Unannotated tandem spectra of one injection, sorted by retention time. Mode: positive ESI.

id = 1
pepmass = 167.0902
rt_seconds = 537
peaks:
[98.0918] 14
[124.0882] 100
[125.0707] 16
[125.0933] 17
[126.0785] 21
[149.0654] 24
[150.0706] 22
//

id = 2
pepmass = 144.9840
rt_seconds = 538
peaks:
[103.9545] 10
[104.0444] 11
[121.9660] 100
[123.9650] 9
[127.0750] 5
[129.0316] 7
[131.9630] 5
[144.9813] 86
//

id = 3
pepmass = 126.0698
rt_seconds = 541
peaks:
[85.0404] 9
[126.0664] 100
//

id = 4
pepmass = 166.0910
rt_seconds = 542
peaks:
[85.0407] 22
[98.1186] 6
[107.0604] 22
[124.0850] 100
//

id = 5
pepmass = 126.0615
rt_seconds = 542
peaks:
[85.0268] 6
[126.0650] 100
//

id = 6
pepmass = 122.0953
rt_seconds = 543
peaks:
[83.0618] 44
[122.0981] 100
//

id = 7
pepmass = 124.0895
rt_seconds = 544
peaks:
[123.0926] 12
[124.0861] 100
[124.1592] 1
//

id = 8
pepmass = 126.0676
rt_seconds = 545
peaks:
[97.0720] 5
[126.0652] 100
//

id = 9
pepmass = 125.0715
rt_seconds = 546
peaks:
[84.0419] 100
//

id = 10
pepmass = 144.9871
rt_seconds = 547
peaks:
[102.0502] 8
[103.0486] 9
[104.0440] 23
[121.9660] 100
[128.0648] 5
[129.0262] 8
[131.9651] 7
//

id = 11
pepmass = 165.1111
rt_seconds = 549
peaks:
[83.0576] 8
[107.0079] 11
[107.0599] 15
[124.0838] 50
[125.0698] 10
[165.1138] 100
//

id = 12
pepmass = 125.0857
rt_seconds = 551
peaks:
[99.0521] 4
[125.0853] 100
//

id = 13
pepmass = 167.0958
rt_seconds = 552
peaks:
[82.9445] 19
[84.0426] 29
[125.0739] 35
[149.0918] 37
[150.0584] 38
[151.0089] 51
[167.0967] 100
//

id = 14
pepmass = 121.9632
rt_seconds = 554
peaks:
[121.0725] 33
[121.9669] 100
[122.0948] 94
//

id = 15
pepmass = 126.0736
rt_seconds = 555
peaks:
[85.0413] 100
//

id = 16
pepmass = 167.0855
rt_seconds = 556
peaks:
[82.0256] 27
[124.0862] 100
[125.0695] 31
[150.0620] 17
[151.0092] 31
//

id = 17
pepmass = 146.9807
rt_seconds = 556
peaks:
[87.0241] 17
[104.0450] 52
[105.9551] 12
[121.9645] 16
[123.8671] 9
[123.9644] 100
[130.0201] 11
[146.9804] 57
//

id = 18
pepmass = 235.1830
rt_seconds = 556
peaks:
[86.0996] 16
[162.0115] 6
[207.1343] 9
[235.1798] 100
//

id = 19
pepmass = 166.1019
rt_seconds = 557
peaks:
[109.0055] 37
[109.0396] 18
[124.0867] 100
[124.1530] 5
[125.0654] 16
[125.0875] 27
//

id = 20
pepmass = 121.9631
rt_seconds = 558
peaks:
[121.9644] 58
[122.0687] 30
[122.0960] 100
//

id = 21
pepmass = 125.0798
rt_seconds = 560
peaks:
[112.9262] 100
//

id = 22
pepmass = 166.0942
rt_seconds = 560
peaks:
[124.0833] 15
[125.0905] 3
[151.0129] 2
[166.0967] 100
//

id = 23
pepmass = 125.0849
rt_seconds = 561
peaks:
[112.1150] 7
[125.0846] 100
//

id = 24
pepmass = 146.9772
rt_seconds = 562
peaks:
[104.0434] 24
[105.9545] 8
[110.1298] 4
[122.9706] 7
[123.9640] 100
[130.0230] 16
[146.9793] 63
//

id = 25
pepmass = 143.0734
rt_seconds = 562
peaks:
[101.0668] 60
[121.9683] 100
//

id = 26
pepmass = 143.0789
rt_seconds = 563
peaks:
[101.0736] 49
[102.0721] 7
[117.9806] 14
[121.9665] 10
[143.0789] 100
//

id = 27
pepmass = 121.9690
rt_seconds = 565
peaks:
[103.9529] 16
[121.9655] 100
//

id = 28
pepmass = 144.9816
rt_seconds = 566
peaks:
[104.0448] 11
[121.9654] 69
[144.9823] 100
//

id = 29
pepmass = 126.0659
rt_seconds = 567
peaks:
[99.0608] 2
[126.0654] 100
//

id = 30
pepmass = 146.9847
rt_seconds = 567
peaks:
[87.0154] 18
[104.0460] 43
[123.9621] 75
[130.0298] 21
[146.9820] 100
//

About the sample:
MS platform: maXis
Run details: run type: blank
Study: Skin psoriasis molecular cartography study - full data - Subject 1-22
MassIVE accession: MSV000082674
